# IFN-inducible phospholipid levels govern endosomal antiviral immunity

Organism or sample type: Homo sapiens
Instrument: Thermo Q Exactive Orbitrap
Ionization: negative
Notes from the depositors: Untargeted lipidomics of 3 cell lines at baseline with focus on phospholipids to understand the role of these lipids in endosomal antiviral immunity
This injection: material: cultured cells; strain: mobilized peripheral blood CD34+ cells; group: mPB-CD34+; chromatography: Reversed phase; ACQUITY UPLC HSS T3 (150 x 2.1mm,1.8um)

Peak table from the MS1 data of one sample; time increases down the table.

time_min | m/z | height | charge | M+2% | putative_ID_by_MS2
4.83 | 423.139 | 4.3e4 | - | - |
4.83 | 316.891 | 4.2e4 | - | - |
4.83 | 238.913 | 4.2e4 | - | - |
4.86 | 185.155 | 4.8e4 | - | - |
5.00 | 298.158 | 1.8e5 | 1 | - |
5.37 | 309.176 | 7.9e5 | 1 | - |
5.39 | 323.170 | 3.8e4 | - | - |
5.41 | 279.165 | 1.0e5 | 1 | - |
5.52 | 312.173 | 7.9e5 | 1 | 4 |
5.53 | 619.292 | 5.0e4 | 1 | - | LPI 20:4, C29H49O12P [M-H]-
5.55 | 313.166 | 1.8e5 | 1 | - |
5.56 | 311.170 | 4.1e6 | - | - |
5.56 | 396.148 | 8.5e4 | 1 | - |
5.56 | 379.158 | 4.3e4 | 1 | - |
5.57 | 393.173 | 5.3e4 | 1 | - |
5.63 | 353.202 | 5.1e5 | 1 | 5 |
5.72 | 619.292 | 7.5e4 | 1 | - |
5.76 | 397.228 | 2.6e5 | 1 | 4 |
5.84 | 441.255 | 1.5e5 | 1 | 3 |
5.89 | 485.281 | 7.5e4 | 1 | - |
5.91 | 421.228 | 7.9e4 | 1 | - |
5.98 | 233.155 | 1.7e5 | 1 | - |
6.00 | 293.181 | 6.8e5 | 1 | 4 |
6.03 | 199.170 | 3.0e5 | 1 | - |
6.08 | 429.335 | 5.1e4 | 1 | - |
6.11 | 407.267 | 1.8e5 | 1 | 4 |
6.11 | 393.251 | 8.0e4 | 1 | - |
6.11 | 271.229 | 4.0e4 | 1 | - |
6.12 | 325.186 | 5.1e6 | 1 | 4 |
6.12 | 407.189 | 7.1e4 | 1 | - |
6.12 | 393.173 | 5.9e4 | - | - |
6.13 | 410.163 | 9.4e4 | 1 | 5 |
6.37 | 408.314 | 6.9e4 | 1 | - |
6.37 | 422.330 | 6.9e4 | 1 | - |
6.37 | 653.305 | 6.1e4 | 1 | - |
6.39 | 394.298 | 3.8e4 | 1 | - |
6.40 | 299.260 | 4.1e4 | 1 | - |
6.54 | 337.207 | 2.2e5 | 1 | - |
6.58 | 307.196 | 6.1e4 | 1 | - |
6.59 | 225.187 | 9.2e4 | 1 | - |
6.66 | 249.150 | 1.1e5 | 1 | - |
6.66 | 407.189 | 6.7e4 | 1 | - |
6.67 | 339.201 | 4.9e6 | 1 | 4 |
6.67 | 424.179 | 1.1e5 | 1 | 5 |
6.67 | 421.205 | 7.0e4 | 1 | - |
6.74 | 297.245 | 5.6e4 | 1 | - |
6.80 | 381.233 | 1.7e5 | 1 | 4 |
6.80 | 585.346 | 3.2e5 | 1 | 8 | C34H49O8-
6.80 | 648.342 | 1.2e5 | 1 | 12 |
6.80 | 653.305 | 5.3e4 | 1 | - |
6.82 | 417.212 | 8.1e4 | - | - |
6.94 | 425.260 | 1.0e5 | 1 | 3 |
7.01 | 469.286 | 6.5e4 | 1 | - |
7.04 | 500.281 | 6.7e4 | 1 | - |
7.14 | 205.160 | 1.3e5 | 1 | - |
7.15 | 321.212 | 6.3e4 | 1 | - |
7.20 | 353.217 | 4.0e4 | 1 | - |
7.22 | 473.285 | 1.3e5 | 1 | 7 |
7.39 | 299.203 | 6.8e4 | 1 | - |
7.39 | 489.280 | 5.1e4 | 1 | - |
7.40 | 239.202 | 8.2e4 | 1 | - |
7.63 | 554.349 | 6.7e4 | 1 | 8 |
7.63 | 540.333 | 6.2e4 | 1 | 5 |
7.63 | 277.218 | 4.4e4 | 1 | - |
7.66 | 227.202 | 7.4e5 | 1 | 1 |
7.88 | 580.365 | 5.9e4 | 1 | - |
7.88 | 566.349 | 5.5e4 | 1 | 11 |
8.02 | 383.176 | 6.6e4 | - | - |
8.05 | 478.296 | 5.5e4 | 1 | - |
8.14 | 253.218 | 1.1e6 | 1 | 1 |
8.17 | 303.234 | 3.9e5 | 1 | 2 |
8.18 | 457.319 | 9.4e4 | 1 | - |
8.19 | 223.029 | 4.6e4 | - | - |
8.37 | 665.358 | 4.4e4 | 1 | - |
8.39 | 279.234 | 3.7e5 | 1 | 2 |
8.42 | 241.218 | 4.6e5 | 1 | 2 |
8.43 | 329.250 | 6.0e4 | 1 | - |
8.55 | 329.250 | 8.5e4 | 1 | - |
8.61 | 405.270 | 4.3e4 | 1 | - |
8.67 | 279.234 | 1.6e5 | 1 | 3 |
8.70 | 341.271 | 8.9e4 | 1 | - |
8.74 | 339.234 | 1.0e5 | 1 | - |
8.76 | 403.266 | 5.8e4 | 1 | - |
8.81 | 305.250 | 9.0e4 | 1 | - |
8.82 | 485.350 | 3.9e4 | 1 | - |
8.84 | 267.234 | 1.3e5 | 1 | - |
8.84 | 433.334 | 1.2e5 | 1 | 6 |
9.06 | 355.323 | 1.0e5 | 1 | - |
9.06 | 305.250 | 5.1e4 | 1 | - |
9.12 | 255.234 | 1.7e7 | 1 | 1 |
9.12 | 391.290 | 5.6e5 | 1 | 3 |
9.12 | 337.238 | 2.6e5 | 1 | - |
9.12 | 355.160 | 2.4e5 | 1 | - |
9.12 | 587.510 | 1.9e5 | 1 | 11 |
9.12 | 323.222 | 1.9e5 | 1 | - | C17H32NaO4-
9.12 | 340.212 | 1.3e5 | 1 | - |
9.12 | 533.457 | 1.0e5 | - | - | C32H62NaO4-
9.12 | 403.266 | 9.7e4 | 1 | - |
9.12 | 194.906 | 9.6e4 | - | - |
9.12 | 465.308 | 9.4e4 | 1 | 8 |
9.12 | 701.597 | 7.5e4 | 1 | 15 |
9.12 | 405.225 | 5.3e4 | 1 | - |
9.12 | 499.366 | 5.3e4 | 1 | - |
9.12 | 511.475 | 5.0e4 | - | - |
9.12 | 371.155 | 4.9e4 | 1 | - |
9.12 | 579.396 | 4.9e4 | 1 | - |
9.12 | 301.240 | 4.5e4 | 1 | - |
9.12 | 270.109 | 4.5e4 | - | - |
9.12 | 351.222 | 4.5e4 | - | - |
9.12 | 313.193 | 4.4e4 | - | - |
9.12 | 419.241 | 4.0e4 | - | - |
9.12 | 659.550 | 3.9e4 | 1 | - |
9.14 | 473.172 | 4.0e4 | 1 | - |
9.20 | 331.266 | 2.9e5 | 1 | - |
9.22 | 389.293 | 1.5e5 | 1 | - |
9.23 | 375.277 | 7.4e4 | 1 | - |
9.23 | 669.461 | 5.1e4 | 1 | - |
9.36 | 281.250 | 2.0e6 | 1 | 2 |
9.36 | 242.177 | 7.5e4 | 1 | - |
9.41 | 473.308 | 4.9e4 | 1 | - |
9.56 | 357.282 | 5.9e4 | 1 | - |
9.57 | 242.177 | 1.2e5 | 1 | - |
9.72 | 307.266 | 4.7e4 | 1 | - |
9.75 | 403.266 | 3.2e5 | 1 | 4 |
9.75 | 269.250 | 2.3e5 | 1 | - |
9.78 | 554.315 | 5.4e4 | - | - |
9.88 | 369.303 | 1.5e5 | 1 | - |
9.94 | 538.319 | 4.4e4 | 1 | - |
10.06 | 403.308 | 4.9e4 | - | - |
10.06 | 417.324 | 4.8e4 | - | - |
10.10 | 415.324 | 7.5e4 | 1 | - |
10.16 | 460.332 | 2.3e5 | - | - |
10.16 | 505.335 | 1.1e5 | 1 | - |
10.19 | 843.524 | 7.2e4 | 1 | - |
10.21 | 417.324 | 2.0e5 | 1 | - |
10.21 | 403.308 | 2.0e5 | 1 | - |
10.23 | 383.318 | 8.9e4 | 1 | - |
10.34 | 283.265 | 1.4e7 | 1 | 2 |
10.34 | 365.269 | 6.0e5 | 1 | - |
10.34 | 351.253 | 5.6e5 | 1 | - |
10.34 | 368.243 | 3.3e5 | 1 | - |
10.34 | 589.520 | 2.6e5 | 1 | - | C36H70NaO4-
10.34 | 615.542 | 2.2e5 | 1 | 8 |
10.34 | 383.191 | 2.1e5 | 1 | - |
10.34 | 729.629 | 1.3e5 | 1 | 17 |
10.34 | 379.254 | 1.3e5 | 1 | - |
10.34 | 341.224 | 1.2e5 | 1 | 28 |
10.34 | 433.256 | 1.1e5 | 1 | - |
10.34 | 522.325 | 1.0e5 | - | - |
10.34 | 493.341 | 9.6e4 | 1 | - |
10.34 | 567.538 | 9.6e4 | - | - |
10.34 | 495.306 | 7.4e4 | 1 | - |
10.34 | 399.186 | 7.4e4 | - | - |
10.34 | 450.247 | 7.0e4 | - | - |
10.34 | 671.524 | 6.9e4 | - | - |
10.34 | 329.271 | 6.8e4 | - | - |
10.34 | 447.272 | 6.1e4 | 1 | - |
10.34 | 367.227 | 6.0e4 | - | - |
10.34 | 687.581 | 5.9e4 | 1 | - |
10.34 | 459.228 | 5.8e4 | - | - |
10.34 | 201.889 | 5.6e4 | - | - |
10.34 | 445.212 | 5.6e4 | - | - |
10.34 | 446.210 | 5.3e4 | - | - |
10.34 | 515.219 | 4.8e4 | 1 | 26 |
10.34 | 674.499 | 4.7e4 | - | - |
10.34 | 381.242 | 4.3e4 | - | - |
10.34 | 427.239 | 3.9e4 | - | - |
10.34 | 607.428 | 3.8e4 | 1 | - |
10.36 | 419.241 | 5.0e4 | - | - |
10.38 | 385.313 | 1.2e5 | - | - |
10.43 | 309.281 | 5.9e4 | 1 | - |
10.48 | 459.329 | 2.5e6 | 1 | 5 |
10.48 | 505.335 | 2.7e5 | 1 | 7 |
10.48 | 743.602 | 4.4e4 | 1 | - |
10.52 | 1151.711 | 6.2e4 | 1 | - |
10.52 | 871.554 | 5.9e4 | - | - |
10.67 | 519.350 | 5.7e4 | - | - |
10.67 | 821.538 | 4.1e4 | - | - |
10.69 | 543.362 | 6.6e4 | 1 | - |
10.72 | 857.523 | 1.6e5 | 1 | - |
10.76 | 883.538 | 1.1e6 | 1 | 15 |
10.76 | 909.554 | 7.7e4 | 1 | - |
10.76 | 968.515 | 6.3e4 | 1 | - |
10.76 | 965.542 | 5.1e4 | - | - |
10.79 | 833.523 | 9.9e4 | 1 | 16 | PI 34:2, C43H79O13P [M-H]-
10.88 | 859.538 | 2.0e5 | 1 | 14 | PI 36:3, C45H81O13P [M-H]-
10.90 | 397.334 | 2.7e5 | 1 | - |
10.90 | 297.281 | 5.2e4 | - | - |
11.02 | 505.335 | 6.2e5 | 1 | 7 |
11.02 | 519.350 | 3.5e5 | 1 | 8 |
11.02 | 522.325 | 2.6e5 | 1 | 11 |
11.02 | 543.362 | 1.3e5 | 1 | - |
11.13 | 728.564 | 5.1e4 | - | - |
11.20 | 911.570 | 2.3e5 | 1 | - | PI 40:5, C49H85O13P [M-H]-
11.23 | 885.554 | 4.0e6 | 1 | 16 |
11.23 | 970.531 | 1.7e5 | 1 | 19 |
11.23 | 967.557 | 1.6e5 | 1 | 17 |
11.23 | 953.542 | 1.2e5 | 1 | - |
11.23 | 411.350 | 7.7e4 | 1 | - |
11.23 | 943.512 | 4.3e4 | 1 | - |
11.25 | 835.539 | 1.4e5 | 1 | 16 |
11.30 | 459.329 | 1.2e6 | 1 | 6 |
11.30 | 861.554 | 5.2e5 | 1 | 14 |
11.34 | 747.522 | 3.2e5 | 1 | - | PG 34:1, C40H77O10P [M-H]-
11.37 | 773.538 | 8.9e4 | 1 | - |
11.39 | 337.313 | 1.1e5 | 1 | - |
11.41 | 311.297 | 3.8e5 | 1 | - |
11.44 | 888.573 | 1.7e5 | 1 | - |
11.53 | 313.166 | 7.8e4 | - | - |
11.53 | 382.132 | 5.3e4 | - | - |
11.55 | 913.586 | 3.1e5 | 1 | 20 | PI 40:4, C49H87O13P [M-H]-
11.55 | 340.205 | 2.2e5 | - | - |
11.58 | 341.197 | 4.9e4 | - | - |
11.58 | 481.333 | 4.4e4 | - | - |
11.60 | 515.392 | 1.4e5 | 1 | - |
11.62 | 311.170 | 1.6e6 | 1 | - |
11.62 | 325.186 | 1.4e6 | - | - | C18H29O3S-
11.62 | 449.314 | 2.6e5 | 1 | - |
11.65 | 297.154 | 6.2e5 | 1 | 6 |
11.65 | 586.330 | 1.6e5 | - | - |
11.65 | 396.148 | 1.3e5 | - | - |
11.65 | 410.164 | 1.1e5 | - | - |
11.65 | 424.179 | 8.4e4 | - | - |
11.67 | 377.274 | 6.0e5 | - | - |
11.67 | 463.330 | 1.7e5 | - | - |
11.67 | 583.355 | 5.8e4 | - | - |
11.67 | 190.859 | 5.5e4 | - | - |
11.67 | 659.371 | 4.7e4 | - | - |
11.69 | 326.189 | 2.8e5 | - | - |
11.69 | 497.170 | 8.8e4 | - | - |
11.69 | 305.181 | 5.8e4 | - | - |
11.71 | 217.879 | 6.3e4 | - | - |
11.71 | 762.478 | 5.2e4 | 1 | - |
11.71 | 209.949 | 5.0e4 | - | - |
11.74 | 863.570 | 2.8e5 | 1 | - | PI 36:1, C45H85O13P [M-H]-
11.74 | 1175.782 | 1.8e5 | 1 | - |
11.74 | 569.339 | 7.5e4 | - | - |
11.74 | 231.944 | 3.8e4 | - | - |
11.76 | 506.380 | 2.2e5 | 1 | - |
11.76 | 367.246 | 5.1e4 | - | - |
11.78 | 180.034 | 5.7e4 | - | - |
11.78 | 218.877 | 4.9e4 | - | - |
11.81 | 243.900 | 9.2e5 | - | - |
11.81 | 245.896 | 3.7e5 | 1 | 15 |
11.81 | 425.366 | 2.8e5 | 1 | - |
11.81 | 699.481 | 2.1e5 | 1 | 17 |
11.81 | 775.553 | 1.1e5 | 1 | - | C42H80O10P-
11.81 | 244.898 | 8.5e4 | - | - |
11.81 | 587.332 | 6.0e4 | - | - |
11.81 | 464.333 | 5.3e4 | - | - |
11.83 | 505.377 | 5.9e5 | - | - |
11.83 | 216.881 | 8.2e4 | - | - |
11.83 | 798.534 | 7.0e4 | 1 | - |
11.83 | 192.856 | 4.1e4 | - | - |
11.85 | 555.223 | 3.9e4 | - | - |
11.88 | 325.313 | 4.8e4 | - | - |
11.90 | 265.149 | 7.4e4 | - | - |
11.90 | 327.182 | 6.4e4 | - | - |
11.90 | 719.538 | 4.8e4 | 1 | - |
11.92 | 491.362 | 9.9e5 | 1 | 7 |
11.92 | 824.549 | 1.2e5 | 1 | - |
11.92 | 841.539 | 3.9e4 | 1 | - |
11.95 | 658.370 | 8.4e4 | - | - |
11.95 | 736.495 | 7.0e4 | 1 | - |
11.95 | 838.565 | 6.4e4 | 1 | - | PC 36:5, C44H78NO8P [M+CH3COO]-
11.95 | 150.067 | 6.0e4 | - | - |
11.95 | 701.419 | 5.8e4 | - | - |
11.97 | 865.587 | 4.6e4 | - | - |
12.02 | 850.565 | 1.2e5 | 1 | - |
12.02 | 700.417 | 1.1e5 | - | - |
12.02 | 445.356 | 4.3e4 | - | - |
12.02 | 507.376 | 3.9e4 | 1 | - |
12.06 | 762.511 | 9.0e4 | 1 | 15 |
12.06 | 748.518 | 5.1e4 | 1 | - |
12.09 | 508.352 | 1.4e5 | - | - |
12.11 | 439.381 | 1.2e5 | 1 | - |
12.11 | 745.487 | 1.1e5 | 1 | - |
12.11 | 759.503 | 6.1e4 | 1 | 18 |
12.11 | 977.771 | 5.6e4 | 1 | - |
12.16 | 774.533 | 8.1e4 | 1 | 14 | C41H77NO10P-
12.20 | 153.103 | 4.6e4 | - | - |
12.30 | 902.596 | 8.3e4 | 1 | - | PC 42:8, C50H84NO8P [M+HCOO]-
12.30 | 876.580 | 5.3e4 | 1 | - |
12.30 | 365.344 | 4.4e4 | - | - |
12.37 | 339.328 | 2.3e5 | 1 | - |
12.37 | 788.525 | 1.1e5 | 1 | 17 |
12.48 | 800.549 | 8.9e4 | 1 | - | PC 34:3, C42H78NO8P [M+HCOO]-
12.55 | 197.852 | 7.9e4 | - | - |
12.55 | 195.855 | 5.6e4 | - | - |
12.55 | 509.354 | 4.5e4 | - | - |
12.69 | 852.580 | 6.6e5 | 1 | - | PC 38:5, C46H82NO8P [M+HCOO]-
12.69 | 826.565 | 5.3e5 | 1 | - |
12.69 | 866.596 | 3.1e5 | 1 | 15 | PC 38:5, C46H82NO8P [M+CH3COO]-
12.69 | 869.570 | 1.5e5 | 1 | 16 |
12.69 | 843.555 | 1.3e5 | 1 | 15 |
12.69 | 846.530 | 5.7e4 | 1 | - |
12.69 | 842.551 | 4.8e4 | - | - |
12.69 | 920.567 | 3.9e4 | 1 | - |
12.72 | 764.527 | 1.6e6 | 1 | 14 |
12.72 | 738.512 | 4.9e5 | 1 | 11 | PE 36:4, C41H74NO8P [M-H]-
12.72 | 840.580 | 2.2e5 | 1 | - |
12.72 | 790.542 | 2.0e5 | 1 | 14 | PE 40:6, C45H78NO8P [M-H]-
12.72 | 822.618 | 1.0e5 | 1 | - |
12.72 | 849.505 | 9.6e4 | 1 | 15 |
12.72 | 832.515 | 6.8e4 | 1 | - |
12.72 | 827.524 | 6.8e4 | 1 | - |
12.72 | 641.379 | 6.2e4 | - | - |
12.72 | 892.611 | 5.3e4 | - | - |
12.72 | 934.584 | 5.3e4 | 1 | 20 |
12.72 | 684.429 | 4.1e4 | - | - |
12.74 | 453.397 | 1.1e5 | 1 | - |
12.76 | 878.597 | 1.1e5 | 1 | - | PC 40:6, C48H84NO8P [M+HCOO]-
12.83 | 746.518 | 5.6e4 | 1 | 15 |
12.90 | 747.570 | 6.4e5 | 1 | 12 |
12.90 | 761.585 | 2.7e5 | 1 | 16 |
12.90 | 764.558 | 1.2e5 | 1 | 9 |
12.90 | 353.344 | 8.7e4 | - | - |
12.92 | 709.614 | 9.3e4 | 1 | 12 |
12.92 | 692.623 | 6.0e4 | 1 | - |
12.92 | 737.541 | 3.8e4 | 1 | 24 |
12.95 | 750.534 | 9.5e4 | 1 | - |
12.95 | 688.496 | 5.4e4 | 1 | - |
12.95 | 163.952 | 4.0e4 | - | - |
12.99 | 714.512 | 2.0e5 | 1 | - | PE 34:2, C39H74NO8P [M-H]-
12.99 | 369.161 | 9.5e4 | 1 | 12 |
12.99 | 793.538 | 7.6e4 | 1 | - |
12.99 | 215.010 | 4.2e4 | - | - |
13.02 | 776.549 | 2.9e5 | 1 | 14 |
13.02 | 170.833 | 1.5e5 | - | - |
13.02 | 168.836 | 9.7e4 | - | - |
13.02 | 683.427 | 8.0e4 | - | - | C36H53F2N8O3-
13.02 | 255.074 | 7.8e4 | - | - |
13.02 | 172.830 | 7.7e4 | - | - |
13.02 | 269.089 | 6.8e4 | - | - |
13.02 | 209.067 | 6.6e4 | - | - |
13.02 | 323.155 | 5.9e4 | 1 | - |
13.02 | 401.133 | 5.9e4 | 1 | - |
13.02 | 697.442 | 4.7e4 | - | - |
13.02 | 327.114 | 4.6e4 | - | - |
13.02 | 721.454 | 4.1e4 | - | - |
13.02 | 464.128 | 3.9e4 | - | - |
13.02 | 447.136 | 3.9e4 | 1 | - |
13.04 | 740.527 | 3.8e5 | 1 | 13 | PE 36:3, C41H76NO8P [M-H]-
13.06 | 802.565 | 4.8e5 | 1 | 14 | PC 34:2, C42H80NO8P [M+HCOO]-
13.06 | 816.582 | 2.0e5 | 1 | - | C42H80NO8P [M+CH3COO]-
13.06 | 790.568 | 7.1e4 | 1 | - |
13.06 | 667.519 | 5.8e4 | 1 | - |
13.09 | 828.580 | 3.7e5 | 1 | 18 |
13.09 | 819.555 | 1.0e5 | 1 | - |
13.09 | 467.413 | 4.5e4 | - | - |
13.13 | 842.596 | 1.7e5 | 1 | - |
13.13 | 845.571 | 8.0e4 | 1 | 16 |
13.23 | 683.598 | 4.2e4 | 1 | - |
13.25 | 748.532 | 3.8e5 | 1 | - | C43H76NO7P [M-H]-
13.25 | 807.495 | 4.2e4 | 1 | - |
13.27 | 722.517 | 7.6e5 | 1 | 11 | C41H74NO7P [M-H]-
13.27 | 774.549 | 6.1e4 | 1 | - |
13.41 | 792.559 | 3.1e5 | 1 | - | PE 40:5, C45H80NO8P [M-H]-
13.48 | 367.360 | 3.6e5 | 1 | - |
13.48 | 599.503 | 1.3e5 | 1 | - |
13.48 | 582.513 | 1.3e5 | 1 | - |
13.48 | 596.529 | 5.9e4 | 1 | - |
13.55 | 880.612 | 1.4e5 | 1 | - | PC 40:5, C48H86NO8P [M+HCOO]-
13.62 | 894.623 | 5.6e4 | 1 | - | PC 40:5, C48H86NO8P [M+CH3COO]-
13.65 | 378.278 | 1.4e5 | - | - |
13.65 | 794.567 | 4.5e4 | - | - |
13.69 | 851.521 | 1.3e5 | 1 | 14 |
13.69 | 848.547 | 1.1e5 | 1 | - |
13.69 | 871.587 | 4.5e4 | 1 | - |
13.72 | 766.543 | 2.2e6 | 1 | 13 |
13.72 | 834.531 | 1.4e5 | 1 | 14 |
13.72 | 868.612 | 1.1e5 | 1 | - | PC 38:4, C46H84NO8P [M+CH3COO]-
13.72 | 829.539 | 9.0e4 | 1 | 13 |
13.74 | 854.596 | 2.5e5 | 1 | - | PC 38:4, C46H84NO8P [M+HCOO]-
13.76 | 736.533 | 4.2e4 | 1 | - |
13.88 | 481.428 | 6.9e4 | 1 | - |
13.93 | 381.375 | 1.1e5 | 1 | - |
13.95 | 694.639 | 4.0e4 | 1 | - |
13.97 | 711.629 | 4.6e4 | 1 | - |
13.97 | 824.547 | 4.2e4 | 1 | - |
14.00 | 716.527 | 4.0e5 | 1 | 13 | PE 34:1, C39H76NO8P [M-H]-
14.00 | 810.531 | 5.0e4 | - | - |
14.02 | 742.543 | 7.7e5 | 1 | 12 |
14.04 | 827.522 | 4.9e4 | 1 | - |
14.07 | 695.550 | 5.5e4 | 1 | - |
14.09 | 830.596 | 5.0e5 | 1 | 15 | PC 36:2, C44H84NO8P [M+HCOO]-
14.09 | 844.612 | 2.2e5 | - | - | PC 36:2, C44H84NO8P [M+CH3COO]-
14.09 | 821.570 | 1.3e5 | 1 | 16 |
14.09 | 872.565 | 4.2e4 | 1 | - |
14.11 | 804.580 | 6.8e5 | 1 | 13 |
14.11 | 847.586 | 8.7e4 | 1 | 20 |
14.14 | 394.265 | 7.5e4 | - | - |
14.14 | 912.600 | 4.5e4 | - | - |
14.18 | 818.596 | 3.1e5 | 1 | 15 |
14.18 | 778.565 | 1.6e5 | 1 | 37 |
14.18 | 845.615 | 1.2e5 | 1 | - |
14.18 | 806.630 | 6.3e4 | - | - |
14.18 | 598.519 | 6.0e4 | - | - |
14.18 | 581.529 | 5.8e4 | - | - |
14.18 | 795.554 | 4.7e4 | 1 | - |
